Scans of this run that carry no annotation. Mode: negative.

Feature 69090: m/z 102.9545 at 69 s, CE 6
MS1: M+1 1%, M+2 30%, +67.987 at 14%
Ion m/z|rel_int (%)
103.0388|100
102.9470|73

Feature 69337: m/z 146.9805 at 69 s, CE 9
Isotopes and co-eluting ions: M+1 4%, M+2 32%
Ion m/z|rel_int (%)
103.9451|100

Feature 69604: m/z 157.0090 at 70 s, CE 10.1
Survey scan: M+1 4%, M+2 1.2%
Ion m/z|rel_int (%)
115.0068|100

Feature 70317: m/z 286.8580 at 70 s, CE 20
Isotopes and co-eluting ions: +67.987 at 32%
Ion m/z|rel_int (%)
102.9530|100
103.0390|66
113.0201|47
220.0001|43
146.9808|39
104.9353|35
149.0561|31
212.0523|28
229.0308|27
160.9227|25

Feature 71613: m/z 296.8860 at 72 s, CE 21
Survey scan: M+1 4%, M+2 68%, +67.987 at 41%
Ion m/z|rel_int (%)
237.0873|100
239.0827|18
102.9543|17
238.0883|14
239.0475|10
129.0515|6
104.9530|4
240.0925|4
118.0488|4
103.0389|3

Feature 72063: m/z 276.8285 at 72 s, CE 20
Ion m/z|rel_int (%)
157.0278|100
115.0194|69
187.0342|67
124.0144|46
237.0592|29
157.0028|27
167.0115|27
187.0104|23
217.0460|22
116.0109|22

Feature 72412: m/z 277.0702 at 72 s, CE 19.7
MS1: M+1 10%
Ion m/z|rel_int (%)
167.0148|100
115.0210|48
187.0259|33
115.0060|28
187.0431|26
137.0358|26
237.0358|23
157.0274|23
154.0414|18
217.0146|16

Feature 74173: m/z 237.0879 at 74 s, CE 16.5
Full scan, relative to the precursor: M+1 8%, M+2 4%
Ion m/z|rel_int (%)
237.0882|100
106.9768|5
193.0577|3
106.9562|1
112.9622|1
207.0619|1
219.0811|1
180.0612|1
235.0720|1
209.0709|1

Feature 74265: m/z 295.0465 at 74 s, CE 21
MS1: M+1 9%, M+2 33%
Ion m/z|rel_int (%)
237.0883|100
238.0891|10
239.0832|3

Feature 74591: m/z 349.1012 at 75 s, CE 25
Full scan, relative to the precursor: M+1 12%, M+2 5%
Ion m/z|rel_int (%)
237.0876|100
238.0876|10
239.0850|7
239.0672|6
207.0776|2
166.9461|2

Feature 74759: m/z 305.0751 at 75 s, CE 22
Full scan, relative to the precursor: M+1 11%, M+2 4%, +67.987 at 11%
Ion m/z|rel_int (%)
237.0878|100
238.0903|11
239.0872|7
238.0735|6
102.9566|3
245.0852|3
159.0898|3
177.0228|2
128.0060|2
237.0136|2

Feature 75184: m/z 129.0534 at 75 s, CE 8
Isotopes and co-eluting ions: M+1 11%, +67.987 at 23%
Ion m/z|rel_int (%)
129.0522|100
129.0357|95
128.9888|61

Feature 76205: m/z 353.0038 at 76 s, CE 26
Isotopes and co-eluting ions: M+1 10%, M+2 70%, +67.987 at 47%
Ion m/z|rel_int (%)
237.0868|100
238.0884|9
295.0451|4
239.0807|3
207.0780|2

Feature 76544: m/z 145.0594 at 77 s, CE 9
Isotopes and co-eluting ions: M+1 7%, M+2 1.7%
Ion m/z|rel_int (%)
145.0607|100
128.0262|38
127.0494|36
127.0301|35

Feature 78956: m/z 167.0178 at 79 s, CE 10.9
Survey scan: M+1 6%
Ion m/z|rel_int (%)
123.9968|100
124.0158|45
167.0186|42
134.8633|17
104.9815|16
132.8656|16
124.0386|8
126.8818|6
107.0609|4

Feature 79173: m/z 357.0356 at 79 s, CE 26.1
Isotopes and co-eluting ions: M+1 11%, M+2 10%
Ion m/z|rel_int (%)
237.0873|100
238.0905|20
239.0835|13
169.1222|5
190.0320|4
239.0488|3
206.0727|3
106.9807|3
181.0060|3
272.9891|3

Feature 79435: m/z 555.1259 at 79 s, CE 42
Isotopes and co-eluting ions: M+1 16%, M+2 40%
Ion m/z|rel_int (%)
237.0886|100
238.0889|9
295.0464|6
239.0611|3
238.0554|2
239.0784|2

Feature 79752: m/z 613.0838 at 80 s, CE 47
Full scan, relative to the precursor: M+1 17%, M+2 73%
Ion m/z|rel_int (%)
237.0868|100
238.0887|10
295.0469|4
236.8536|4
260.8666|2
260.8447|2

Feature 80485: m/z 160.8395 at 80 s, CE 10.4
Ion m/z|rel_int (%)
160.8394|100
119.0019|26
118.0287|22
114.0529|16
119.0446|5
105.0313|2

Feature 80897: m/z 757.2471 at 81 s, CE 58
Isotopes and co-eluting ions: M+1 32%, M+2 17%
Ion m/z|rel_int (%)
237.0865|100
238.0914|9
176.8992|6
239.0793|5
238.0641|4
236.8537|4
404.7901|4
260.8693|4
297.0446|3
295.0449|2

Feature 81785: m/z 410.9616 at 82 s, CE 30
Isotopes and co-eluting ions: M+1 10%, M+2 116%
Ion m/z|rel_int (%)
237.0855|100
238.0901|12
176.8982|7
154.9148|7
239.0799|5
178.8935|5
239.0609|4
295.0443|4
234.8518|3
260.8721|3

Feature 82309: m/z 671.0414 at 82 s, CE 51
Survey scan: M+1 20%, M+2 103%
Ion m/z|rel_int (%)
237.0873|100
236.8555|16
238.0861|9
176.8979|8
295.0441|8
234.8499|6
136.9784|5
239.0875|4
234.8171|4
239.0500|4

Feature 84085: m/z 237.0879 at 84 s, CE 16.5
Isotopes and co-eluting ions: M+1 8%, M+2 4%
Ion m/z|rel_int (%)
237.0882|100
106.9795|6
193.0628|3
235.0667|3
193.0776|2
176.8942|2
207.0600|2
107.9738|2
209.0760|1
177.0183|1

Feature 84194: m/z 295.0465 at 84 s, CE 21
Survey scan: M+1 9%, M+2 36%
Ion m/z|rel_int (%)
237.0877|100
238.0914|9
239.0823|4
238.0500|4
238.0644|4
193.0638|2

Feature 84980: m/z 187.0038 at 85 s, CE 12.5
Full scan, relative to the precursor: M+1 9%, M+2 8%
Ion m/z|rel_int (%)
107.0466|100
108.0526|21
187.0027|13
109.0298|7
129.0490|5
125.0939|4
112.9326|3
105.0315|3

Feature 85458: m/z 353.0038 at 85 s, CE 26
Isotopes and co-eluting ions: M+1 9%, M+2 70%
Ion m/z|rel_int (%)
237.0870|100
238.0930|10
236.8545|10
260.8668|6
145.9776|5
228.8251|4
178.8949|4
297.0351|4
238.8361|3
295.0052|3

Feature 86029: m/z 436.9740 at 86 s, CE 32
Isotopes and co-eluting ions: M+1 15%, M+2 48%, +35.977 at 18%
Ion m/z|rel_int (%)
237.0847|100
238.0912|20
260.8709|20
176.8934|7
295.0410|6
260.8120|5
239.0808|4
239.0931|4
145.0584|4
212.0164|3

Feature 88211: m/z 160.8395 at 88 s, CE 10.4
Ion m/z|rel_int (%)
160.8370|100
160.8204|71
161.0555|29

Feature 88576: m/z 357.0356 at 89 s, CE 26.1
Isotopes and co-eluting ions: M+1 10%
Ion m/z|rel_int (%)
237.0861|100
239.0788|22
154.9158|11
245.0924|11
242.9265|11
140.9932|10
203.0825|10
237.0470|10
106.9791|9
216.9031|9

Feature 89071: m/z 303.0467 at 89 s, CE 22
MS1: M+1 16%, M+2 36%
Ion m/z|rel_int (%)
203.0782|100
245.0881|89
116.0406|44
201.1015|24
246.0951|19
142.0539|18
246.0782|16
117.0308|15
116.0204|15
159.0909|15

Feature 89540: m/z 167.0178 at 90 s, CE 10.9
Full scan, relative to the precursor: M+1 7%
Ion m/z|rel_int (%)
124.0124|100
132.8544|50
135.9124|27
125.0184|27
120.9671|11
122.9262|7
116.9973|6

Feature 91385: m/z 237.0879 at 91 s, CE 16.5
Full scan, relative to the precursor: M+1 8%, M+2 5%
Ion m/z|rel_int (%)
237.0862|100
106.9695|6
193.0862|5
136.9510|4
136.0068|4
182.9157|3
216.9885|3
193.0570|2
196.9785|2
178.0295|2

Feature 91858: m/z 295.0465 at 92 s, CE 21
Ion m/z|rel_int (%)
237.0866|100
238.0907|15
239.0859|9
260.8702|6
260.8494|3
178.8955|2
236.8310|2

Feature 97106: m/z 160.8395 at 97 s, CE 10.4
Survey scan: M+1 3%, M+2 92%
Ion m/z|rel_int (%)
160.8421|100
118.0262|63
124.0156|24
118.9246|20
134.0502|19
118.8851|16
139.0649|5

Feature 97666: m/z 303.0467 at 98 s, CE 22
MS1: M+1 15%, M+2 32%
Ion m/z|rel_int (%)
203.0776|100
245.0876|59
116.0328|44
245.0614|43
116.0476|27
204.0847|23
246.0891|15
201.1030|14
200.9942|13
199.0736|12

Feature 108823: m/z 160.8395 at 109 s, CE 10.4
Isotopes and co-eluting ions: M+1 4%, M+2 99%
Ion m/z|rel_int (%)
160.8405|100
104.0242|19
119.2117|8

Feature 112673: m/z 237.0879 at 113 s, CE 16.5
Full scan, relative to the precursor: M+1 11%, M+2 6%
Ion m/z|rel_int (%)
237.0868|100
178.8948|8
106.9780|4
130.9933|3
128.8871|3
156.9546|3
217.0603|3
159.0444|3
158.9545|3
185.9393|3

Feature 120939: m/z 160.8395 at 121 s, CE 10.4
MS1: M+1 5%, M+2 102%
Ion m/z|rel_int (%)
160.8405|100
118.0285|27
142.9889|12
119.0332|5
143.0118|2

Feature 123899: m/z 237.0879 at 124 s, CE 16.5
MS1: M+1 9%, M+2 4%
Ion m/z|rel_int (%)
237.0853|100
106.9795|10
106.9638|7
104.9940|7
193.0629|5
216.9858|5
201.8341|4
143.8521|4
154.9893|4
196.8394|4

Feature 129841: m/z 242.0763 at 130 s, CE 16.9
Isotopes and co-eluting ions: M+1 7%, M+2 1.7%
Ion m/z|rel_int (%)
168.0382|100
152.9704|29
242.0734|24
163.0369|16
203.0829|15
168.0086|14
152.9850|12
169.0314|11
164.8203|10
146.8663|9

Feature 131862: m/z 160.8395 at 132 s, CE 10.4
Ion m/z|rel_int (%)
160.8400|100
119.0106|41
118.9686|14
118.0135|10
118.0286|3

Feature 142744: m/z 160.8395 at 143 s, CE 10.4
Ion m/z|rel_int (%)
160.8383|100
151.7207|38
142.9848|31
125.8562|16

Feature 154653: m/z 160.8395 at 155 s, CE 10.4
Ion m/z|rel_int (%)
116.8928|100
118.0323|91
109.0161|44

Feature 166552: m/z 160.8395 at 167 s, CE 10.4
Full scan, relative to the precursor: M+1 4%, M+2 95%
Ion m/z|rel_int (%)
119.0319|100
160.8433|100
116.9203|43
153.8682|22

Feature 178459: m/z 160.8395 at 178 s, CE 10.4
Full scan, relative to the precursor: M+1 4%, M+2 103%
Ion m/z|rel_int (%)
160.8406|100
142.0046|11
143.8647|10
119.0294|8
129.1510|5

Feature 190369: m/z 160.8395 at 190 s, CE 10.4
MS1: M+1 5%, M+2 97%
Ion m/z|rel_int (%)
160.8402|100
125.8719|36
135.6736|9

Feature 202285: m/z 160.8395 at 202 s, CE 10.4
Ion m/z|rel_int (%)
160.8363|100
125.8719|12
146.3759|8
124.8829|5

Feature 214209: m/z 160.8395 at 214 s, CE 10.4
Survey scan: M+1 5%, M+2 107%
Ion m/z|rel_int (%)
160.8395|100
123.8907|15
102.1291|5
146.3689|5

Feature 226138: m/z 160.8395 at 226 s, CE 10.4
Ion m/z|rel_int (%)
160.8412|100
118.0286|32
129.8643|11
119.0142|9
118.0170|8

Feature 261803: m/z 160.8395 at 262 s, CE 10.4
Ion m/z|rel_int (%)
160.8399|100
118.0097|19
142.9930|15
118.0298|8

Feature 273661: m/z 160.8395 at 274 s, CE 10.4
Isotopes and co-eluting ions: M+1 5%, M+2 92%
Ion m/z|rel_int (%)
160.8404|100
121.0098|14
117.0283|4

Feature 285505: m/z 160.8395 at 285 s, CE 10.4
Ion m/z|rel_int (%)
160.8374|100
143.0103|35
132.9907|11

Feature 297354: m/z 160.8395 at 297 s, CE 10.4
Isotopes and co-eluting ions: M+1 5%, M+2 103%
Ion m/z|rel_int (%)
160.8384|100
125.8645|37
118.0097|9
118.9686|3

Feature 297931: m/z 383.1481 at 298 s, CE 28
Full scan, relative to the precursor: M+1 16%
Ion m/z|rel_int (%)
383.1493|100
356.1343|10
133.8671|9
175.8059|9
112.9769|9
146.8625|8
171.9778|7
265.8223|7
325.0107|7
329.7719|6

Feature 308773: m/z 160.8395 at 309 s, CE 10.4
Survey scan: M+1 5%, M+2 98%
Ion m/z|rel_int (%)
160.8387|100
147.0477|21
143.8480|8
129.8445|2

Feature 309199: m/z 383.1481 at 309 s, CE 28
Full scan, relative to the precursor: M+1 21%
Ion m/z|rel_int (%)
383.1488|100
108.9790|9
179.9911|9
123.0671|8
256.9597|8
170.9876|8
277.9905|7
288.9805|7
268.9951|6
276.9900|6

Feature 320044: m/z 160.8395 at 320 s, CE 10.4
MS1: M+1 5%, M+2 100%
Ion m/z|rel_int (%)
160.8373|100
118.0256|33
119.0326|31
118.8965|19
142.9806|16
140.9956|11

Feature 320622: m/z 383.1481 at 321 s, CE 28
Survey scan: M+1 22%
Ion m/z|rel_int (%)
383.1476|100
260.9792|14
192.9894|13
154.9941|9
238.9530|9
280.9302|8
194.9578|8
131.0087|8
314.9687|8
272.9956|8

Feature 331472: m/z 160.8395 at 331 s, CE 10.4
Ion m/z|rel_int (%)
160.8393|100
118.9293|21
118.0281|15
142.9806|5
118.8939|3
118.9610|2

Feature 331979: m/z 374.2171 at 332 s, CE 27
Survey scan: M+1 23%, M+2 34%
Ion m/z|rel_int (%)
306.9568|100
121.0158|91
222.9798|80
222.9962|74
266.9756|72
354.9463|64
316.9866|64
354.9768|62
208.9757|58
184.9957|58

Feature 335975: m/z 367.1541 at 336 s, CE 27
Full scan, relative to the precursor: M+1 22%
Ion m/z|rel_int (%)
367.1530|100
103.0508|6
275.1104|5
250.9618|5
178.9895|5
204.9727|4
162.0247|4
184.9890|4
112.9846|4
155.8181|4

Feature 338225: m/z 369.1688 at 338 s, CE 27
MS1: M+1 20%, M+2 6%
Ion m/z|rel_int (%)
369.1676|100
348.9908|6
170.9576|5
254.9585|5
156.9895|5
266.9873|4
304.9824|4
282.9799|4
264.9873|4
241.0044|4

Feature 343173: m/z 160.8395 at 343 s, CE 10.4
Ion m/z|rel_int (%)
160.8416|100
118.0270|14
143.8689|11
142.9916|9

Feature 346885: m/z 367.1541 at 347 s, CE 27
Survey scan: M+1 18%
Ion m/z|rel_int (%)
367.1545|100
251.1235|6
285.0580|3
308.9726|3
286.9895|3
222.9774|2
112.9140|1
154.9715|1
328.9333|1
128.8947|1

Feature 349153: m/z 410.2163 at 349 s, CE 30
Ion m/z|rel_int (%)
362.9957|100
374.2177|91
270.9964|84
148.9856|80
343.0213|79
374.2415|75
288.9476|72
204.9543|69
137.0863|63
254.9894|60

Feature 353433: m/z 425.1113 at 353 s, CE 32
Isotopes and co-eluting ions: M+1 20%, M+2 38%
Ion m/z|rel_int (%)
367.1517|100
369.1701|24
368.1516|21
370.1717|6
369.1055|6
316.9305|4
290.9789|4
370.1325|4
209.9894|4
203.0687|4

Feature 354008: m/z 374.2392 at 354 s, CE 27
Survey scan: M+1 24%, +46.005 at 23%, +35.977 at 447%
Ion m/z|rel_int (%)
374.2358|100
314.9315|6
101.0580|6
232.1078|6
192.9845|3
348.9639|3
289.1780|3
154.9877|3
165.0975|3
354.9871|3

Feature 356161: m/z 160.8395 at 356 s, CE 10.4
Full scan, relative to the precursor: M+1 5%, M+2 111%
Ion m/z|rel_int (%)
119.0114|100
114.9278|84
118.0324|12

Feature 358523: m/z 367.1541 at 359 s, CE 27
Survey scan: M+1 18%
Ion m/z|rel_int (%)
367.1524|100
346.9732|3
302.9189|2
130.9927|2
156.8281|2
244.9711|1
193.1551|1
318.9312|1

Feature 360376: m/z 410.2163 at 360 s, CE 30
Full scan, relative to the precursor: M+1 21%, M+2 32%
Ion m/z|rel_int (%)
231.0010|100
287.0284|89
278.9877|84
375.2167|81
216.9901|78
304.9580|74
374.2058|72
197.0295|69
297.0015|61
302.9547|50

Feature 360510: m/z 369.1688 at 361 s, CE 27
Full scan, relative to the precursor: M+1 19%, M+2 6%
Ion m/z|rel_int (%)
369.1678|100
228.9563|6
349.8936|2
196.9518|2
194.9834|2
177.9834|2
178.9886|2
204.9826|2
309.9960|1
274.8735|1

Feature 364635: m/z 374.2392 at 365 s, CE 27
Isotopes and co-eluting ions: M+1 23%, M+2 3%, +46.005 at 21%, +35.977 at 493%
Ion m/z|rel_int (%)
374.2407|100
232.1092|6
289.1684|5
101.0589|4
316.1541|4
290.1485|4
314.9881|3
142.1046|3
306.9797|3
161.0025|3

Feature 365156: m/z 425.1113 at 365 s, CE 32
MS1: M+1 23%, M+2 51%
Ion m/z|rel_int (%)
367.1542|100
369.1598|38
368.1548|27
370.1658|11
370.1159|9
368.9772|3
121.0013|3
182.9829|3
258.9301|3
266.9793|3

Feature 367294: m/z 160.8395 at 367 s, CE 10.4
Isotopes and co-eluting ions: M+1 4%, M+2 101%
Ion m/z|rel_int (%)
160.8398|100
114.9931|7
116.9078|4

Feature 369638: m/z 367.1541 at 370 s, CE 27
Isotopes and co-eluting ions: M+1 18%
Ion m/z|rel_int (%)
367.1529|100
291.0022|5
257.0818|2
161.0488|2
234.9943|2
241.9928|2
152.1841|2
287.1474|1
161.0643|1
329.9743|1

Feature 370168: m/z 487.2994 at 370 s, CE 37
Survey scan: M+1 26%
Ion m/z|rel_int (%)
143.0386|100
177.0327|52
302.9803|43
112.9702|43
170.8832|39
272.9833|37
369.1744|36
112.9835|35
356.2597|35
268.9880|34

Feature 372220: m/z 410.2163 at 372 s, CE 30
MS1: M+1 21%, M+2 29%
Ion m/z|rel_int (%)
304.9823|100
361.9819|92
282.9914|88
174.0013|84
350.9497|81
352.9905|78
373.0004|69
266.9865|66
242.9850|65
278.9410|65

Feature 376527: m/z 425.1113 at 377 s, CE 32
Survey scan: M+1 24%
Ion m/z|rel_int (%)
369.1675|100
367.1528|92
368.1415|19
370.1717|16
368.1615|15
216.9883|5
370.1200|5
169.0083|3
313.0090|3
253.9620|3

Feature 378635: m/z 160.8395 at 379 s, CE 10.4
Ion m/z|rel_int (%)
160.8389|100
118.0290|20
116.9002|15

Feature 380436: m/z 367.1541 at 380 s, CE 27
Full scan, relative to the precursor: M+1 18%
Ion m/z|rel_int (%)
367.1523|100
157.9687|5
146.9635|4
162.1885|4
348.9508|3
310.9429|3
165.8239|3
304.9579|3
160.8172|3
302.9789|2

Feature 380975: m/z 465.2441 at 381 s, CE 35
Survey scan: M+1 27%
Ion m/z|rel_int (%)
113.0218|100
465.2384|91
157.0052|23
132.0033|20
340.9952|20
116.0017|16
301.0264|15
117.0181|15
346.9489|14
300.9716|13

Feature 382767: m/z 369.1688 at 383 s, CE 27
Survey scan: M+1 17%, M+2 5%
Ion m/z|rel_int (%)
369.1690|100
159.0775|1
282.9449|1
264.9940|1
352.0262|1
351.9893|1
210.9631|1
179.9962|1
100.9365|1
367.1393|1

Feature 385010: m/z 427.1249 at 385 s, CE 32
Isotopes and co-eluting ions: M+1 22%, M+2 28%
Ion m/z|rel_int (%)
369.1695|100
370.1717|29
367.1538|13
371.1707|8
371.1110|3
271.7639|3
370.1086|3
112.9832|2
144.8680|2
292.9804|2

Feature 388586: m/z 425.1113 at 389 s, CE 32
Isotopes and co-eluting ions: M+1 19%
Ion m/z|rel_int (%)
369.1663|100
367.1534|47
370.1748|38
368.1530|8
390.2387|6
112.9806|2
126.8997|2
154.8914|2
369.2393|2
371.1649|2

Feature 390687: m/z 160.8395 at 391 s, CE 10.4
Ion m/z|rel_int (%)
160.8414|100
116.9196|32
126.9281|16
140.9973|14
118.9193|13
120.9901|3

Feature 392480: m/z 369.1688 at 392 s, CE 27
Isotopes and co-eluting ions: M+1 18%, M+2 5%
Ion m/z|rel_int (%)
369.1684|100
220.9772|2
158.8722|2
311.0131|2
246.9460|2
101.0622|1
258.9580|1
330.9979|1
354.3493|1
100.9536|1

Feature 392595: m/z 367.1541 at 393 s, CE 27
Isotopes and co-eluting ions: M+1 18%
Ion m/z|rel_int (%)
367.1533|100
162.8963|5
331.0052|4
176.0498|4
310.9761|3
326.9767|2
240.9539|2
171.0696|2
328.9955|2
349.9713|2

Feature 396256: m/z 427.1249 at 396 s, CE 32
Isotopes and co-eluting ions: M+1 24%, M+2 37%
Ion m/z|rel_int (%)
369.1683|100
370.1708|24
367.1589|8
371.1773|7
371.1365|6
370.1162|3
286.9951|3
368.1576|2

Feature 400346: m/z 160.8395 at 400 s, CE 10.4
Ion m/z|rel_int (%)
160.8396|100
141.0347|8
143.8396|5
118.9174|4
116.9153|3

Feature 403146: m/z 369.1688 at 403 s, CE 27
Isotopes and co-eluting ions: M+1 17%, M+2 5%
Ion m/z|rel_int (%)
369.1703|100
303.9861|2
252.1096|2
216.9884|1
157.0506|1
289.1636|1
220.9628|1
183.0025|1
328.9691|1
202.9834|1

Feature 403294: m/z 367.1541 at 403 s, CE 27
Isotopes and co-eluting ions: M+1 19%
Ion m/z|rel_int (%)
367.1556|100
178.1784|9
142.9931|7
118.0589|6
308.9619|6
348.9742|6
152.1327|5
171.9033|5
244.9322|5
260.9791|4

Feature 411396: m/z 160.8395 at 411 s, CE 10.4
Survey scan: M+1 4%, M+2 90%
Ion m/z|rel_int (%)
160.8409|100
140.9935|21
116.9286|15
127.8625|12
118.0275|8
125.9344|5

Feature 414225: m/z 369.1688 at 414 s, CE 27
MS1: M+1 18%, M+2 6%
Ion m/z|rel_int (%)
369.1697|100
178.9836|3
157.9030|2
290.9644|2
164.9952|2
305.0128|2
349.9842|1
308.9788|1
228.9829|1
350.9687|1

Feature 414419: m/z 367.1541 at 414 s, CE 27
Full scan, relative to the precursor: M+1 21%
Ion m/z|rel_int (%)
367.1510|100
185.0241|5
302.9857|5
225.0533|5
308.9415|4
318.9765|4
264.9827|4
247.0018|4
168.9898|4
307.9753|3

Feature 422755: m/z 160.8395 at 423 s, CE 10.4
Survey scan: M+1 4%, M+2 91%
Ion m/z|rel_int (%)
160.8396|100
142.9637|54

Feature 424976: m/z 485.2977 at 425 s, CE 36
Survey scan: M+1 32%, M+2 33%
Ion m/z|rel_int (%)
302.9845|100
369.1638|91
178.9892|87
370.1749|76
231.0058|65
340.9770|63
190.9582|59
427.2209|57
336.9686|55
322.9828|54

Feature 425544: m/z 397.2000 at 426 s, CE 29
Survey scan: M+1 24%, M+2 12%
Ion m/z|rel_int (%)
397.2006|100
290.9838|15
113.0238|14
338.9802|9
266.9856|9
292.9885|8
378.9959|7
340.9848|7
336.9909|7
132.0048|6

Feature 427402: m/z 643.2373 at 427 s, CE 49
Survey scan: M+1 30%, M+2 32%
Ion m/z|rel_int (%)
314.9686|100
137.0238|74
342.9698|68
240.9432|67
448.9584|62
152.0387|51
160.8230|49
570.1741|44
144.8601|38
167.0673|36

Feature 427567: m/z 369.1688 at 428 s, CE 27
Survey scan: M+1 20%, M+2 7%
Ion m/z|rel_int (%)
369.1677|100
352.9413|4
262.9856|4
327.0084|3
156.0135|3
269.0500|2
160.8922|2
172.9974|2
204.9782|2
278.9934|2

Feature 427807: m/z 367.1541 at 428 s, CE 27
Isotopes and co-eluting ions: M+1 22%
Ion m/z|rel_int (%)
367.1553|100
286.9778|8
197.0007|8
108.9865|7
296.9724|6
298.9560|6
241.0052|5
167.1593|5
284.9946|5
254.9286|5

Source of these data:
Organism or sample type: Homo sapiens
MS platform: Agilent 6550 QTOF
Preparation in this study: Chloroform-methanol (2:1) extraction split into aqueous and organic fractions, reconstituted in methanol-water with reserpine internal standard; HILIC and RPLC on Agilent 6550 Q-TOF, positive and negative ionization.
Method: RPLC negative mode
Material: follicular fluid
Run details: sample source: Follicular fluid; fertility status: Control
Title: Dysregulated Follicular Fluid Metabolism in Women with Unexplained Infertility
